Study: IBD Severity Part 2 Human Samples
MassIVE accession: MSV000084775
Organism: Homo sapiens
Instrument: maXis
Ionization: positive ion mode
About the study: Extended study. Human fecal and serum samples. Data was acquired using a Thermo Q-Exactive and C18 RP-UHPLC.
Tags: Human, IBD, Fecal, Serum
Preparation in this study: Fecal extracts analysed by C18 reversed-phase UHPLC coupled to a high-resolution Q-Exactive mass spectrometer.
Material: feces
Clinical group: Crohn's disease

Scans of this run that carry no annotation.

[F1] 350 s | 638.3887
++++ [> 60 %] at m/z 133.086 177.113.
+++ [25–60 %] at m/z 89.061 102.067 124.082 144.078 166.092.
++ [5–25 %] at m/z 168.108 188.104 221.143.

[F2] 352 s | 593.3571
++++ [> 60 %] at m/z 133.086.
+++ [25–60 %] at m/z 89.060 102.069 124.082 155.100 166.090 177.113 188.103.
++ [5–25 %] at m/z 146.092 221.142.

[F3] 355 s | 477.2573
++++ [> 60 %] at m/z 431.249 449.259.
+++ [25–60 %] at m/z 432.252.
++ [5–25 %] at m/z 395.223 413.238 414.236 450.260 467.265 468.272.

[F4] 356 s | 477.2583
++++ [> 60 %] at m/z 431.248 449.259.
++ [5–25 %] at m/z 395.226 396.230 413.239 414.238 432.253 450.261 451.267 467.269.

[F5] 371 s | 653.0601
++++ [> 60 %] at m/z 89.060 133.086.
+++ [25–60 %] at m/z 102.068 124.081 144.077 166.091 177.114 188.104 221.137.
++ [5–25 %] at m/z 146.095.

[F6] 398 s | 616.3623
++++ [> 60 %] at m/z 124.083 133.085 540.004.
+++ [25–60 %] at m/z 89.059 102.068 166.089 221.137 232.133 393.973 455.980.

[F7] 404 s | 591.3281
++++ [> 60 %] at m/z 301.157.
+++ [25–60 %] at m/z 180.103.
++ [5–25 %] at m/z 89.060 102.069 133.085 134.096 210.119 302.160 303.173 588.420.

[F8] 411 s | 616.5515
++++ [> 60 %] at m/z 133.086.
+++ [25–60 %] at m/z 89.060 124.079 146.094 166.095 168.105 177.115 190.121 221.137.
++ [5–25 %] at m/z 480.872.

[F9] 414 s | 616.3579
++++ [> 60 %] at m/z 540.009 558.008.
+++ [25–60 %] at m/z 124.083.
++ [5–25 %] at m/z 87.043 351.207 393.978 455.996 475.993 481.255 538.311.

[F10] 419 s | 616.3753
++++ [> 60 %] at m/z 133.087 144.076 166.090.
+++ [25–60 %] at m/z 89.060 124.080 221.115 281.902 613.343.
++ [5–25 %] at m/z 251.141 381.124.

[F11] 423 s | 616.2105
++++ [> 60 %] at m/z 80.057 144.080 477.987 540.004.
+++ [25–60 %] at m/z 102.067 133.088 393.973 455.991 558.014 581.320.

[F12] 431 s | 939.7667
++++ [> 60 %] at m/z 639.487.
+++ [25–60 %] at m/z 640.492.
++ [5–25 %] at m/z 345.237 641.493.
+ [≤ 5 %] at m/z 357.234.

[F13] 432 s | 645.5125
++++ [> 60 %] at m/z 345.238.
++ [5–25 %] at m/z 89.059 102.068 133.089 325.209 346.241 346.275 357.242 359.244 361.227.

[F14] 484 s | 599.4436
++++ [> 60 %] at m/z 337.206.
+++ [25–60 %] at m/z 319.196.
++ [5–25 %] at m/z 320.198 338.214 355.217.
+ [≤ 5 %] at m/z 356.223.

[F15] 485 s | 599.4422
++++ [> 60 %] at m/z 337.208.
+++ [25–60 %] at m/z 319.196.
++ [5–25 %] at m/z 177.113 188.107 205.166 320.196 338.205 339.209 341.196 355.217.

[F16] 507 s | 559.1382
++++ [> 60 %] at m/z 559.132.
+ [≤ 5 %] at m/z 73.045 80.057 137.057 137.102 166.098 226.042 295.110 357.075 557.451.

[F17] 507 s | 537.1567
++++ [> 60 %] at m/z 355.070.
+++ [25–60 %] at m/z 223.064 225.044 285.010 535.274.
++ [5–25 %] at m/z 73.048 266.999 281.055 299.063 371.103.

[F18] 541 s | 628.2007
++++ [> 60 %] at m/z 355.070.
+++ [25–60 %] at m/z 223.064 299.063 341.018 356.075 359.030.
++ [5–25 %] at m/z 225.043 285.014 357.069 360.032.

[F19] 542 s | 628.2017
++++ [> 60 %] at m/z 355.073.
+++ [25–60 %] at m/z 223.063 285.012 299.062 356.072 357.068.
++ [5–25 %] at m/z 225.043 297.081 359.029 429.090.

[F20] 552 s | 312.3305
++++ [> 60 %] at m/z 312.328.
++ [5–25 %] at m/z 81.070 83.085 88.077 102.091 116.110 228.234.
+ [≤ 5 %] at m/z 144.136.

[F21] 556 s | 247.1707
++++ [> 60 %] at m/z 124.088.
++ [5–25 %] at m/z 76.935 83.060 107.060 125.089 148.088 149.094.

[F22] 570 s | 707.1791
++++ [> 60 %] at m/z 707.170.
++ [5–25 %] at m/z 162.906 338.343 355.075 357.071 431.083 703.523.
+ [≤ 5 %] at m/z 352.798.

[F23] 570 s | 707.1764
++++ [> 60 %] at m/z 707.171.
+ [≤ 5 %] at m/z 73.047 181.080 223.063 355.070 356.069 357.071 360.036 431.102 504.690.

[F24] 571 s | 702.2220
++++ [> 60 %] at m/z 355.071.
+++ [25–60 %] at m/z 223.066 299.067 359.030 371.104.
++ [5–25 %] at m/z 149.051 281.054 285.012 356.071 429.087.

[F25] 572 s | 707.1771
++++ [> 60 %] at m/z 707.170.
+ [≤ 5 %] at m/z 284.813 285.010 287.006 297.085 355.074 356.075 357.066 359.031 431.088.

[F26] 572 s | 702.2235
++++ [> 60 %] at m/z 355.071.
+++ [25–60 %] at m/z 223.063 299.063 356.072 357.067 359.033 371.104 429.093.
++ [5–25 %] at m/z 281.054 341.019.

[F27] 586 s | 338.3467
++++ [> 60 %] at m/z 69.070 79.055 83.086 93.071 95.086 97.066 97.103 107.085.
+++ [25–60 %] at m/z 81.071 121.102.

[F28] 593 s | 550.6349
++++ [> 60 %] at m/z 550.632.
++ [5–25 %] at m/z 80.950 124.088 142.984 182.899 225.041 355.071 547.372.

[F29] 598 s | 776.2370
++++ [> 60 %] at m/z 355.076 371.103.
+++ [25–60 %] at m/z 223.065 297.082 299.065 356.067 359.026 372.102 429.093.
++ [5–25 %] at m/z 357.067.

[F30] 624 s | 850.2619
++++ [> 60 %] at m/z 355.072 371.104.
+++ [25–60 %] at m/z 299.064 356.073 429.090.
++ [5–25 %] at m/z 223.066 357.072 372.105 373.099 445.125.
